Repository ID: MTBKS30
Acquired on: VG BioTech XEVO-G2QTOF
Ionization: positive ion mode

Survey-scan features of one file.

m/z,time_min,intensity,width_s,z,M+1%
90.510,10.11,1.4e2,2,-,-
195.993,10.12,1.5e2,2,-,-
281.247,10.13,2.0e2,3,-,-
649.206,10.13,1.5e2,5,-,-
186.981,10.13,3.7e2,5,-,-
158.961,10.13,2.7e2,1,-,-
284.912,10.13,2.4e2,3,-,-
297.239,10.13,1.4e2,3,-,-
163.038,10.13,4.1e2,9,-,-
143.959,10.14,1.2e2,2,-,-
279.229,10.14,1.4e2,4,-,-
140.996,10.15,3.0e2,1,-,-
224.161,10.15,2.3e2,2,-,-
224.165,10.15,3.3e2,3,-,-
113.018,10.15,2.9e2,3,-,-
92.502,10.16,1.2e2,2,-,-
85.076,10.16,1.2e2,2,-,-
158.961,10.16,1.5e2,3,-,-
223.990,10.17,4.0e2,7,-,-
112.518,10.17,3.7e2,1,-,-
188.959,10.17,1.6e2,1,-,-
171.140,10.17,1.3e2,2,-,-
142.121,10.17,1.7e2,2,-,-
182.958,10.17,1.5e2,4,-,-
149.929,10.18,1.6e2,4,-,-
176.093,10.18,1.5e2,2,-,-
449.094,10.18,1.5e2,1,-,-
297.242,10.19,1.6e2,5,-,-
141.982,10.19,3.0e2,4,-,-
131.533,10.19,2.4e2,4,-,-
142.123,10.19,2.4e2,5,-,-
321.222,10.19,1.2e2,3,-,-
355.103,10.20,2.0e2,3,-,-
648.199,10.20,1.3e2,4,-,-
255.226,10.20,1.3e2,1,-,-
94.047,10.20,1.9e2,3,-,-
449.102,10.20,1.9e2,5,-,-
101.071,10.20,1.5e2,6,-,-
381.075,10.20,1.2e2,6,-,-
130.048,10.20,2.9e2,5,-,-
112.520,10.23,3.0e2,3,-,-
85.076,10.23,1.5e2,2,-,-
297.248,10.23,1.2e2,4,-,-
151.036,10.23,1.4e2,5,-,-
284.912,10.23,1.4e2,3,-,-
190.961,10.23,1.2e2,4,-,-
188.958,10.23,1.2e2,3,-,-
178.991,10.23,1.1e2,4,-,-
149.025,10.24,1.5e2,3,-,-
279.232,10.24,1.6e2,5,-,-
149.928,10.24,1.3e2,4,-,-
284.272,10.24,1.2e2,4,-,-
151.032,10.25,1.1e2,2,-,-
148.058,10.25,2.4e2,2,-,-
195.994,10.25,1.5e2,4,-,-
449.109,10.25,2.1e2,1,-,-
284.270,10.25,1.9e2,3,-,-
381.083,10.25,1.4e2,2,-,-
91.505,10.26,3.0e2,2,-,-
130.052,10.26,1.8e2,1,-,-
223.986,10.27,4.0e2,5,-,-
141.985,10.27,2.3e2,2,-,-
224.168,10.27,1.8e2,3,-,-
648.228,10.27,1.3e2,5,-,-
110.020,10.27,1.9e2,4,-,-
190.956,10.27,1.7e2,3,-,-
224.159,10.27,1.3e2,2,-,-
94.044,10.28,2.2e2,9,-,-
188.958,10.28,1.7e2,4,-,-
190.960,10.28,1.5e2,3,-,-
176.090,10.28,1.4e2,2,-,-
251.144,10.28,1.2e2,1,-,-
255.234,10.29,1.8e2,2,-,-
284.904,10.29,1.2e2,2,-,-
190.952,10.29,1.2e2,2,-,-
224.165,10.30,2.7e2,4,-,-
251.140,10.30,1.3e2,1,-,-
178.993,10.30,1.1e2,2,-,-
142.121,10.30,2.2e2,2,-,-
151.032,10.30,1.7e2,1,-,-
99.512,10.30,1.2e2,2,-,-
142.990,10.30,1.2e2,1,-,-
130.048,10.31,3.0e2,5,-,-
284.914,10.31,1.7e2,2,-,-
240.160,10.31,1.2e2,2,-,-
449.116,10.31,1.1e2,1,-,-
297.244,10.31,1.9e2,1,-,-
160.097,10.31,1.5e2,2,-,-
195.988,10.31,1.4e2,1,-,-
186.979,10.31,3.4e2,4,-,-
141.982,10.31,3.3e2,4,-,-
112.516,10.31,1.8e2,1,-,-
149.931,10.31,1.7e2,2,-,-
158.963,10.31,1.3e2,4,-,-
255.228,10.32,2.0e2,4,-,-
178.987,10.32,1.7e2,2,-,-
176.093,10.32,1.3e2,3,-,-
91.505,10.32,2.4e2,2,-,-
648.207,10.32,1.4e2,4,-,-
251.135,10.32,1.2e2,2,-,-
148.060,10.33,2.0e2,1,-,-
163.043,10.33,1.9e2,2,-,-
112.518,10.34,3.4e2,2,-,-
153.126,10.34,1.2e2,3,-,-
110.019,10.34,2.1e2,2,-,-
85.076,10.35,2.1e2,2,-,-
140.996,10.35,1.9e2,1,-,-
171.147,10.35,1.6e2,1,-,-
321.224,10.35,1.2e2,2,-,-
223.992,10.35,3.4e2,4,-,-
94.044,10.35,2.8e2,2,-,-
140.993,10.35,2.7e2,6,-,-
182.961,10.35,1.9e2,3,-,-
111.523,10.36,3.8e2,2,-,-
149.026,10.36,1.7e2,3,-,-
224.158,10.36,1.5e2,2,-,-
188.955,10.36,1.2e2,5,-,-
178.991,10.37,1.8e2,3,-,-
267.267,10.37,2.0e2,5,-,-
251.136,10.37,1.8e2,3,-,-
251.142,10.37,1.5e2,3,-,-
163.037,10.38,4.8e2,4,-,-
223.984,10.38,2.5e2,3,-,-
132.531,10.38,1.4e2,4,-,-
195.992,10.38,1.3e2,4,-,-
131.536,10.41,2.2e2,2,-,-
176.094,10.41,1.2e2,2,-,-
255.227,10.41,2.0e2,4,-,-
297.243,10.41,1.8e2,4,-,-
160.093,10.41,2.0e2,2,-,-
284.909,10.42,2.4e2,1,-,-
148.058,10.42,2.1e2,1,-,-
186.981,10.43,3.2e2,7,-,-
141.982,10.43,2.6e2,2,-,-
223.992,10.43,2.3e2,2,-,-
284.265,10.43,1.6e2,3,-,-
381.077,10.43,1.3e2,1,-,-
188.958,10.43,2.4e2,2,-,-
186.977,10.43,1.9e2,3,-,-
439.191,10.43,1.5e2,4,-,-
151.035,10.43,1.3e2,1,-,-
94.047,10.43,1.2e2,2,-,-
113.013,10.43,2.6e2,1,-,-
130.050,10.43,2.4e2,3,-,-
255.201,10.43,1.4e2,2,-,-
255.237,10.44,1.3e2,1,-,-
255.210,10.45,2.3e2,4,-,-
112.516,10.45,1.9e2,3,-,-
113.016,10.46,4.3e2,6,-,-
173.133,10.46,4.1e2,4,-,-
102.124,10.46,1.4e2,2,-,-
449.111,10.46,2.1e2,2,-,-
171.148,10.46,2.0e2,2,-,-
648.221,10.46,1.7e2,2,-,-
267.269,10.47,2.1e2,2,-,-
91.006,10.47,1.5e2,2,-,-
174.957,10.47,1.5e2,1,-,-
163.040,10.47,4.9e2,5,1,15
130.047,10.47,2.0e2,2,-,-
188.961,10.47,1.4e2,5,-,-
85.076,10.47,1.2e2,2,-,-
147.927,10.47,1.1e2,2,-,-
110.019,10.48,1.5e2,3,-,-
182.968,10.49,1.6e2,2,-,-
190.958,10.49,1.6e2,3,-,-
149.933,10.49,1.2e2,1,-,-
223.987,10.49,3.5e2,5,-,-
141.983,10.49,2.5e2,4,-,-
158.963,10.49,1.2e2,2,-,-
284.905,10.50,2.1e2,2,-,-
149.024,10.50,1.6e2,2,-,-
148.064,10.50,1.5e2,2,-,-
449.112,10.50,2.0e2,2,-,-
182.963,10.51,2.2e2,3,-,-
160.984,10.51,1.5e2,2,-,-
147.933,10.51,1.4e2,4,-,-
255.231,10.51,1.9e2,4,-,-
190.955,10.52,1.9e2,5,-,-
132.531,10.52,1.6e2,1,-,-
279.096,10.52,1.2e2,2,-,-
148.060,10.53,2.8e2,4,-,-
130.047,10.53,2.0e2,1,-,-
284.910,10.53,1.9e2,3,-,-
255.236,10.54,1.9e2,4,-,-
256.918,10.54,1.3e2,4,-,-
186.981,10.54,3.3e2,5,-,-
355.104,10.54,1.5e2,4,-,-
114.015,10.54,1.2e2,3,-,-
279.222,10.55,1.2e2,3,-,-
188.956,10.55,1.6e2,2,-,-
297.235,10.55,1.2e2,2,-,-
90.503,10.55,4.0e2,3,-,-
158.959,10.55,1.4e2,3,-,-
110.019,10.58,2.0e2,4,-,-
153.958,10.58,1.2e2,3,-,-
141.986,10.58,2.8e2,3,-,-
141.982,10.59,2.1e2,5,-,-
156.986,10.59,1.9e2,1,-,-
101.069,10.59,1.8e2,4,-,-
85.076,10.59,1.7e2,2,-,-
